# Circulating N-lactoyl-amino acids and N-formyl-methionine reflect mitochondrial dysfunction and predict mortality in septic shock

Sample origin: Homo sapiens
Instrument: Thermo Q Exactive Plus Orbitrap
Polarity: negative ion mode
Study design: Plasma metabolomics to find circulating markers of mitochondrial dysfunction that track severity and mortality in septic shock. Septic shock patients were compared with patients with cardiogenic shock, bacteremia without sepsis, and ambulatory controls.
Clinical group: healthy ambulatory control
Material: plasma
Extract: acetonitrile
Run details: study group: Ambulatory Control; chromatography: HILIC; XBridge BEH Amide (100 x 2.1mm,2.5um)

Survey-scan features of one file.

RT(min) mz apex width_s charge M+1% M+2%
5.54 484.938 1.1e5 6 - - -
5.54 715.838 1.1e5 5 - - -
5.54 720.846 1.1e5 5 - - -
5.54 190.025 1.1e5 6 - - -
5.54 707.939 9.8e4 5 - - -
5.54 537.913 9.1e4 5 - - -
5.54 486.954 6.5e4 6 - - -
5.56 223.062 7.7e5 6 - - -
5.56 170.043 3.9e5 8 - - -
5.56 147.017 2.7e5 8 - - -
5.56 326.940 2.2e5 7 - - -
5.56 424.917 1.4e5 7 - - -
5.56 421.907 1.2e5 6 - - -
5.56 582.914 1.1e5 6 - - -
5.56 579.904 1.1e5 5 - - -
5.56 219.051 9.1e4 6 - - -
5.56 386.961 7.1e4 6 - - -
5.56 491.860 6.0e4 13 - - -
5.56 356.923 4.8e4 9 - - -
5.58 423.994 5.2e5 6 - - -
5.58 326.016 4.7e5 5 - - -
5.58 168.018 3.1e5 6 - - -
5.58 263.095 2.8e5 5 - - -
5.58 168.078 2.5e5 12 - - -
5.58 521.971 2.5e5 5 - - -
5.58 265.995 2.5e5 5 - - -
5.58 260.084 2.4e5 5 - - -
5.58 219.038 1.7e5 8 - - -
5.58 363.973 1.7e5 6 - - -
5.58 157.018 1.7e5 14 - - -
5.58 211.024 1.5e5 5 - - -
5.58 329.035 1.3e5 5 - - -
5.58 427.012 1.3e5 5 - - -
5.58 262.074 1.1e5 5 - - -
5.58 439.936 1.0e5 6 - - -
5.58 159.973 9.7e4 16 - - -
5.58 210.029 8.6e4 6 - - -
5.60 248.000 2.7e5 5 - - -
5.60 492.855 1.9e5 15 - - -
5.60 214.024 1.6e5 6 - - -
5.60 266.055 1.3e5 7 - - -
5.60 222.048 1.2e5 5 - - -
5.60 546.824 6.3e4 7 - - -
5.60 276.131 6.0e4 5 - - -
5.62 271.114 6.6e5 8 - - -
5.62 277.134 6.0e5 8 - - -
5.62 150.023 5.0e5 9 - - -
5.62 268.104 4.6e5 8 - - -
5.62 274.124 4.4e5 9 - - -
5.62 179.038 4.1e5 5 - - -
5.62 296.901 3.5e5 18 - - -
5.62 201.124 2.9e5 5 - - -
5.62 287.076 2.5e5 5 - - -
5.62 245.097 2.4e5 7 - - -
5.62 238.093 2.2e5 6 - - -
5.62 350.870 1.9e5 7 - - -
5.62 316.146 1.3e5 5 - - -
5.62 394.859 1.2e5 6 - - -
5.62 384.037 1.2e5 5 - - -
5.62 448.846 9.7e4 5 - - -
5.62 254.891 9.1e4 6 - - -
5.62 90.010 9.0e4 8 - - -
5.62 352.867 8.0e4 6 - - -
5.62 157.062 7.6e4 5 - - -
5.64 72.009 6.7e5 4 - - -
5.64 191.020 4.3e5 7 - - -
5.64 252.893 3.9e5 7 - - -
5.64 129.019 3.3e5 7 - - -
5.64 286.060 2.4e5 6 - - -
5.64 292.081 2.0e5 6 - - -
5.64 155.046 1.8e5 6 - - -
5.64 314.005 1.8e5 6 - - -
5.64 411.982 1.7e5 5 - - -
5.64 199.013 1.4e5 5 - - -
5.64 116.047 1.3e5 6 - - -
5.64 214.960 8.8e4 5 - - -
5.64 296.882 8.8e4 6 - - -
5.64 106.041 7.3e4 6 - - -
5.64 134.047 5.6e4 5 - - -
5.66 174.017 7.8e5 5 - - -
5.66 199.001 5.4e5 5 - - -
5.66 253.984 4.3e5 5 - - -
5.66 327.153 4.1e5 5 - - -
5.66 236.861 3.3e5 6 - - -
5.66 318.096 2.9e5 5 - - -
5.66 116.960 2.9e5 7 - - -
5.66 351.961 2.0e5 5 - - -
5.66 160.949 1.6e5 8 - - -
5.66 196.926 1.4e5 10 - - -
5.66 95.986 1.3e5 8 - - -
5.66 87.020 6.4e4 10 - - -
5.66 126.031 4.9e4 7 - - -
5.68 105.019 7.4e5 7 - - -
5.68 117.019 4.7e5 4 - - -
5.68 94.981 4.3e5 6 - - -
5.68 191.056 3.4e5 8 - - -
5.68 212.160 3.1e5 5 - - -
5.68 119.048 3.0e5 6 - - -
5.68 203.104 2.6e5 6 - - -
5.68 100.004 7.9e4 7 - - -
5.68 138.020 5.1e4 7 - - -
5.72 209.054 4.4e5 3 - - -
5.72 171.028 4.3e5 15 - - -
5.74 442.993 6.6e5 5 - - -
5.74 672.971 6.4e5 5 - - -
5.74 528.066 4.9e5 5 - - -
5.74 754.974 3.4e5 9 - - -
5.74 337.060 2.7e5 6 - - -
5.74 746.987 1.8e5 7 - - -
5.75 70.340 5.4e5 6 - - -
5.75 813.015 4.0e5 11 - - -
5.75 732.056 3.7e5 6 - - -
5.75 128.005 3.1e5 37 - - -
5.75 836.976 2.9e5 7 - - -
5.75 196.020 2.8e5 7 - - -
5.75 672.008 2.3e5 7 - - -
5.75 171.039 2.3e5 3 - - -
5.75 610.070 2.3e5 6 - - -
5.75 198.027 2.1e5 5 - - -
5.75 895.018 2.1e5 8 - - -
5.75 508.001 2.0e5 5 - - -
5.75 362.033 1.7e5 6 - - -
5.75 444.036 1.2e5 7 - - -
5.77 730.049 7.3e5 5 - - -
5.77 305.200 5.5e5 5 - - -
5.77 650.053 5.5e5 7 - - -
5.77 387.279 3.4e5 5 - - -
5.77 97.027 2.9e5 15 - - -
5.77 362.982 2.8e5 21 - - -
5.77 304.851 2.4e5 5 - - -
5.77 173.045 2.1e5 5 - - -
5.77 142.076 2.1e5 17 - - -
5.77 416.052 2.0e5 6 - - -
5.77 812.052 1.8e5 5 - - -
5.77 278.024 1.6e5 6 - - -
5.79 710.480 2.9e5 7 - - -
5.79 741.005 2.1e5 7 - - -
5.79 781.004 2.0e5 7 - - -
5.79 691.193 1.4e5 20 - - -
5.81 305.000 4.0e5 17 - - -
5.81 386.993 3.4e5 15 - - -
5.81 308.031 3.3e5 14 - - -
5.81 155.033 3.0e5 37 - - -
5.81 124.006 1.9e5 9 - - -
5.81 82.114 1.6e5 7 - - -
5.81 125.993 1.5e5 8 - - -
5.81 88.563 1.2e5 8 - - -
5.83 127.997 7.6e5 37 - - -
5.83 70.340 7.1e5 18 - - -
5.83 537.017 6.7e5 23 - - -
5.83 657.498 5.7e5 8 - - -
5.83 469.064 5.4e5 21 - - -
5.83 222.909 5.2e5 9 - - -
5.83 768.020 4.5e5 13 2 81 -
5.83 469.057 4.4e5 15 - - -
5.83 727.019 4.0e5 8 - - -
5.83 698.499 3.8e5 11 - - -
5.83 79.451 3.6e5 8 - - -
5.83 891.025 3.6e5 9 - - -
5.83 944.005 3.6e5 9 2 59 -
5.83 106.986 3.4e5 20 - - -
5.83 686.018 2.6e5 13 - - -
5.83 576.998 2.5e5 9 - - -
5.83 126.006 2.2e5 15 - - -
5.83 673.029 2.1e5 21 - - -
5.83 705.985 2.0e5 7 - - -
5.83 73.002 2.0e5 14 - - -
5.83 117.259 1.7e5 33 - - -
5.83 223.002 1.6e5 10 - - -
5.83 891.525 1.6e5 8 - - -
5.83 70.451 1.4e5 17 - - -
5.83 91.225 9.9e4 9 - - -
5.85 780.502 5.3e5 6 - - -
5.85 809.022 5.0e5 13 2 52 -
5.85 135.030 4.4e5 8 - - -
5.85 920.045 4.4e5 13 - - -
5.85 739.501 3.8e5 8 - - -
5.85 850.023 3.5e5 8 2 67 -
5.85 280.979 3.0e5 18 - - -
5.85 973.026 2.6e5 9 - - -
5.85 874.485 2.0e5 7 - - -
5.85 226.027 1.9e5 15 - - -
5.85 821.504 1.9e5 13 - - -
5.85 304.963 1.6e5 9 - - -
5.85 331.000 1.3e5 10 - - -
5.87 121.044 4.0e5 5 - - -
5.87 932.025 3.7e5 10 - - -
5.87 223.035 3.7e5 34 - - -
5.87 118.970 3.6e5 34 - - -
5.89 144.025 3.7e5 38 - - -
5.89 79.451 3.0e5 14 - - -
5.89 387.283 2.8e5 5 - - -
5.89 845.466 1.4e5 11 - - -
5.91 577.059 6.5e5 6 - - -
5.91 661.042 6.4e5 6 - - -
5.91 743.045 6.1e5 6 - - -
5.91 883.089 4.6e5 5 - - -
5.91 579.039 3.3e5 7 - - -
5.91 825.048 3.3e5 6 - - -
5.91 700.021 3.0e5 5 - - -
5.91 619.020 2.9e5 33 - - -
5.91 228.062 2.5e5 5 - - -
5.91 125.036 2.5e5 6 - - -
5.91 263.020 1.8e5 11 - - -
5.93 304.842 3.2e5 7 - - -
5.93 469.001 2.4e5 21 - - -
5.93 444.985 1.6e5 13 - - -
5.93 109.041 1.4e5 7 - - -
5.93 111.020 9.3e4 16 - - -
5.95 340.051 5.5e5 6 - - -
5.95 305.201 4.7e5 15 - - -
5.95 400.072 4.5e5 8 - - -
5.95 223.131 4.4e5 36 - - -
5.95 422.054 4.2e5 7 - - -
5.95 387.279 3.2e5 6 - - -
5.95 272.087 3.2e5 5 - - -
5.95 275.097 2.6e5 5 - - -
5.95 482.074 2.0e5 11 - - -
5.96 140.992 7.6e5 13 - - -
5.96 514.051 7.2e5 7 - - -
5.96 258.047 6.8e5 9 - - -
5.96 176.044 4.7e5 7 - - -
5.96 596.054 4.1e5 8 - - -
5.96 113.993 3.4e5 26 - - -
5.96 599.064 3.3e5 8 - - -
5.96 211.030 2.5e5 6 - - -
5.96 681.067 2.5e5 6 - - -
5.96 678.057 2.2e5 6 - - -
5.96 635.991 2.1e5 13 - - -
5.96 538.016 1.6e5 8 - - -
5.96 86.025 1.5e5 9 - - -
5.98 517.061 5.6e5 7 - - -
5.98 126.017 2.1e5 18 - - -
5.98 72.009 1.8e5 11 - - -
5.98 763.962 1.3e5 8 - - -
6.00 141.028 7.2e5 36 - - -
6.00 377.055 4.4e5 8 - - -
6.00 295.052 4.3e5 9 - - -
6.00 114.020 2.7e5 10 - - -
6.00 140.906 2.4e5 36 - - -
6.00 541.062 2.2e5 6 - - -
6.00 962.050 2.2e5 17 - - -
6.00 468.697 1.2e5 10 - - -
6.00 109.986 1.1e5 7 - - -
6.02 141.031 5.3e5 14 - - -
6.02 459.059 3.5e5 9 - - -
6.02 115.040 1.2e5 12 - - -
6.04 82.003 7.7e5 16 - - -
6.04 319.052 4.1e5 5 - - -
6.04 429.023 2.4e5 34 - - -
6.04 401.055 2.3e5 5 - - -
6.04 193.035 2.1e5 5 - - -
6.04 576.998 2.0e5 20 - - -
6.06 74.025 2.6e5 8 - - -
6.08 307.115 3.7e5 5 - - -
6.08 389.118 2.0e5 5 - - -
6.08 141.046 2.0e5 23 - - -
6.08 508.965 1.1e5 18 - - -
6.10 250.031 5.3e5 6 - - -
6.10 168.028 4.8e5 6 - - -
6.10 313.135 4.7e5 6 - - -
6.10 332.084 4.3e5 6 - - -
6.10 414.087 3.8e5 8 - - -
6.10 332.035 3.3e5 5 - - -
6.12 420.098 6.7e5 6 - - -
6.12 502.101 4.9e5 6 - - -
6.12 228.049 3.3e5 5 - - -
6.12 352.997 2.9e5 5 - - -
6.12 496.090 2.9e5 7 - - -
6.12 414.037 2.1e5 5 - - -
6.12 141.053 1.6e5 14 - - -
6.14 292.011 2.1e5 14 - - -
6.14 90.019 1.7e5 18 - - -
6.14 247.985 1.3e5 21 - - -
6.16 141.037 7.4e5 14 - - -
6.16 331.000 2.1e5 13 - - -
6.16 292.003 1.3e5 18 - - -
6.16 648.474 1.1e5 9 - - -
6.18 586.974 6.4e5 18 2 48 -
6.18 223.029 5.2e5 36 - - -
6.18 721.959 4.1e5 17 2 65 -
6.18 347.020 3.6e5 22 - - -
6.18 100.010 3.5e5 43 - - -
6.18 950.928 2.8e5 10 - - -
6.18 897.946 2.4e5 13 - - -
6.18 124.006 1.7e5 21 - - -
6.19 680.958 7.5e5 17 1 19 -
6.19 141.001 6.8e5 13 - - -
6.19 616.497 5.6e5 9 - - -
6.19 450.980 5.2e5 24 - - -
6.19 815.943 2.9e5 11 2 61 -
6.19 387.276 2.8e5 13 - - -
6.19 73.002 2.8e5 10 - - -
6.19 856.943 2.5e5 9 - - -
6.19 553.014 2.5e5 34 - - -
6.19 868.925 2.0e5 16 - - -
6.19 938.947 1.9e5 10 - - -
6.19 141.964 1.9e5 37 - - -
6.19 511.026 1.5e5 33 - - -
6.21 142.996 7.6e5 38 - - -
6.21 532.983 6.3e5 24 - - -
6.21 717.044 5.8e5 9 - - -
6.21 739.501 4.9e5 8 - - -
6.21 534.017 4.7e5 10 - - -
6.21 688.974 4.4e5 9 - - -
6.21 874.488 3.3e5 7 - - -
6.21 967.966 3.1e5 9 - - -
6.21 628.478 2.9e5 16 - - -
6.21 553.988 2.8e5 9 - - -
6.21 966.959 2.7e5 10 - - -
6.21 598.955 2.6e5 18 - - -
6.21 903.508 2.4e5 7 2 164 -
6.21 183.014 2.1e5 37 - - -
6.21 809.523 2.1e5 13 - - -
6.21 804.464 2.0e5 9 - - -
6.21 565.969 1.9e5 17 - - -
6.21 329.988 1.6e5 17 - - -
6.21 88.563 1.6e5 6 - - -
6.21 223.038 1.4e5 10 - - -
6.23 452.014 7.3e5 14 - - -
6.23 803.962 6.3e5 10 - - -
6.23 594.990 5.3e5 9 - - -
6.23 669.479 4.9e5 11 2 46 -
6.23 914.986 4.6e5 8 - - -
6.23 533.992 4.5e5 11 2 53 -
6.23 885.965 4.4e5 6 - - -
6.23 768.020 4.1e5 8 - - -
6.23 79.452 4.0e5 9 - - -
6.23 710.480 4.0e5 11 - - -
6.23 862.003 4.0e5 9 2 60 -
6.23 944.006 3.9e5 6 - - -
6.23 850.023 3.8e5 11 2 66 -
6.23 792.483 3.7e5 9 - - -
6.23 676.993 3.6e5 7 - - -
6.23 76.257 3.5e5 36 - - -
6.23 606.971 3.5e5 9 - - -
6.23 729.976 3.3e5 9 - - -
6.23 545.973 3.2e5 13 - - -
6.23 81.991 3.1e5 28 - - -
6.23 884.956 2.7e5 18 - - -
6.23 897.509 2.3e5 34 - - -
6.23 636.043 2.0e5 8 - - -
6.23 802.954 1.9e5 18 - - -
6.23 770.977 1.8e5 11 - - -
6.23 371.015 1.8e5 9 - - -
6.23 87.045 1.5e5 279 - - -
6.23 101.011 1.3e5 16 - - -
6.23 360.990 1.2e5 12 - - -
6.25 70.340 7.6e5 9 - - -
6.25 873.985 6.8e5 10 - - -
6.25 778.993 6.5e5 24 - - -
6.25 657.499 6.0e5 8 - - -
6.25 635.991 4.9e5 9 2 44 -
6.25 860.995 4.5e5 13 - - -
6.25 751.482 4.5e5 10 2 51 -
6.25 891.025 3.4e5 6 2 77 -
6.25 390.034 3.4e5 9 - - -
6.25 647.972 3.3e5 13 - - -
6.25 932.027 3.2e5 8 - - -
6.25 821.504 3.0e5 6 - - -
6.25 575.496 2.9e5 11 - - -
6.25 96.759 2.8e5 33 - - -
6.25 97.027 2.7e5 7 - - -
6.25 673.028 2.4e5 8 - - -
6.25 886.468 2.1e5 9 - - -
6.25 82.114 1.8e5 10 - - -
6.25 272.013 1.8e5 11 - - -
6.25 91.226 1.4e5 6 - - -
6.25 691.194 1.4e5 9 - - -
6.25 70.451 1.3e5 8 - - -
6.27 305.047 5.5e5 36 - - -
6.27 639.957 3.6e5 9 - - -
6.27 108.007 2.1e5 37 - - -
6.29 368.977 4.1e5 29 - - -
6.31 745.051 7.4e5 5 - - -
6.31 769.013 6.4e5 6 - - -
6.31 621.037 5.6e5 5 - - -
6.31 101.025 5.6e5 25 - - -
6.31 687.009 3.6e5 5 - - -
6.31 181.072 2.9e5 7 - - -
6.31 174.038 2.3e5 7 - - -
6.31 74.024 2.0e5 9 - - -
6.31 115.040 1.6e5 551 - - -
6.31 727.001 9.8e4 6 - - -
6.33 185.076 7.4e5 14 - - -
6.33 693.059 6.7e5 3 1 48 38
6.33 131.083 6.7e5 3 - - -
6.33 671.077 6.1e5 5 1 43 34
6.33 87.009 5.5e5 6 - - -
6.33 100.986 5.2e5 6 - - -
6.33 132.030 4.1e5 28 - - -
6.33 176.044 3.6e5 6 - - -
6.33 105.038 3.5e5 22 - - -
6.33 196.994 3.4e5 6 - - -
6.33 539.033 3.3e5 6 - - -
6.33 71.014 3.0e5 6 - - -
6.33 229.094 3.0e5 12 - - -
6.33 255.233 3.0e5 85 - - -
6.33 357.029 2.6e5 5 - - -
6.33 131.035 2.5e5 9 - - -
